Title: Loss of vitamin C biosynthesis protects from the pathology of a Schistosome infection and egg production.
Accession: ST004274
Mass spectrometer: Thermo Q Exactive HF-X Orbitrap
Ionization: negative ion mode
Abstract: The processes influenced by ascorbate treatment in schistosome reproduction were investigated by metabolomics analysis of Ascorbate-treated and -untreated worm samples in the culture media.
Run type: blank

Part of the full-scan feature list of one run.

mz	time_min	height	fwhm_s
332.174	2.71	1.1e6	7
143.071	2.71	1.0e6	7
309.171	2.71	1.0e6	27
325.166	2.71	9.6e5	6
217.014	2.71	9.2e5	8
279.233	2.71	9.1e5	19
173.118	2.71	8.5e5	5
204.124	2.71	7.5e5	5
105.960	2.71	7.4e5	6
179.071	2.71	7.4e5	7
209.095	2.71	7.4e5	5
197.049	2.71	6.6e5	8
159.103	2.71	6.4e5	7
151.040	2.71	6.1e5	6
127.076	2.71	5.9e5	6
188.986	2.71	5.8e5	9
141.092	2.71	5.2e5	6
201.150	2.71	5.1e5	5
268.192	2.71	5.0e5	5
127.040	2.71	4.9e5	33
169.087	2.71	4.9e5	6
177.092	2.71	4.8e5	6
317.251	2.71	4.7e5	3
181.018	2.71	4.7e5	5
308.187	2.71	4.6e5	7
223.798	2.71	4.3e5	8
276.111	2.71	4.3e5	6
283.192	2.71	4.0e5	11
239.093	2.71	3.8e5	7
174.954	2.71	3.7e5	27
201.113	2.71	3.7e5	5
201.077	2.71	3.5e5	6
227.129	2.71	3.4e5	5
213.186	2.71	3.3e5	13
155.108	2.71	3.3e5	8
292.086	2.71	3.2e5	5
211.098	2.71	2.8e5	5
253.145	2.71	2.7e5	5
386.182	2.71	2.2e5	7
179.056	2.71	2.1e5	48
198.005	2.71	2.1e5	9
96.009	2.71	2.0e5	38
90.010	2.71	1.5e5	9
172.012	2.73	1.3e6	3
185.082	2.73	1.3e6	5
93.035	2.73	1.2e6	5
96.960	2.73	1.2e6	6
184.991	2.73	1.1e6	5
187.098	2.73	1.1e6	6
133.992	2.73	1.1e6	5
281.060	2.73	1.0e6	6
506.325	2.73	1.0e6	5
240.161	2.73	9.5e5	5
269.103	2.73	9.5e5	5
237.125	2.73	9.1e5	6
578.346	2.73	8.9e5	5
123.056	2.73	8.0e5	5
498.289	2.73	7.9e5	5
209.989	2.73	7.8e5	5
215.093	2.73	7.7e5	5
110.025	2.73	7.0e5	9
307.112	2.73	6.8e5	7
107.050	2.73	6.7e5	5
95.025	2.73	6.6e5	5
151.076	2.73	5.7e5	6
199.098	2.73	5.6e5	5
584.357	2.73	5.5e5	5
195.066	2.73	5.4e5	3
183.103	2.73	5.3e5	6
187.134	2.73	5.2e5	3
519.149	2.73	5.2e5	5
173.082	2.73	5.1e5	8
199.061	2.73	5.0e5	5
183.033	2.73	4.8e5	5
113.061	2.73	4.8e5	6
152.072	2.73	4.5e5	5
326.197	2.73	4.4e5	5
366.081	2.73	4.3e5	5
175.097	2.73	4.2e5	6
556.326	2.73	4.0e5	5
225.796	2.73	4.0e5	7
221.801	2.73	3.8e5	7
227.093	2.73	3.8e5	7
225.077	2.73	3.8e5	5
225.421	2.73	3.5e5	6
155.071	2.73	3.4e5	8
211.028	2.73	3.3e5	8
435.252	2.73	3.2e5	8
225.150	2.73	2.6e5	5
111.009	2.73	2.3e5	13
187.061	2.73	2.1e5	17
99.045	2.73	2.0e5	17
209.068	2.73	1.8e5	48
226.120	2.75	8.3e5	6
437.267	2.75	6.2e5	6
497.167	2.75	6.1e5	5
131.071	2.75	5.7e5	18
409.236	2.75	5.0e5	6
159.066	2.75	4.3e5	48
157.051	2.75	4.0e5	13
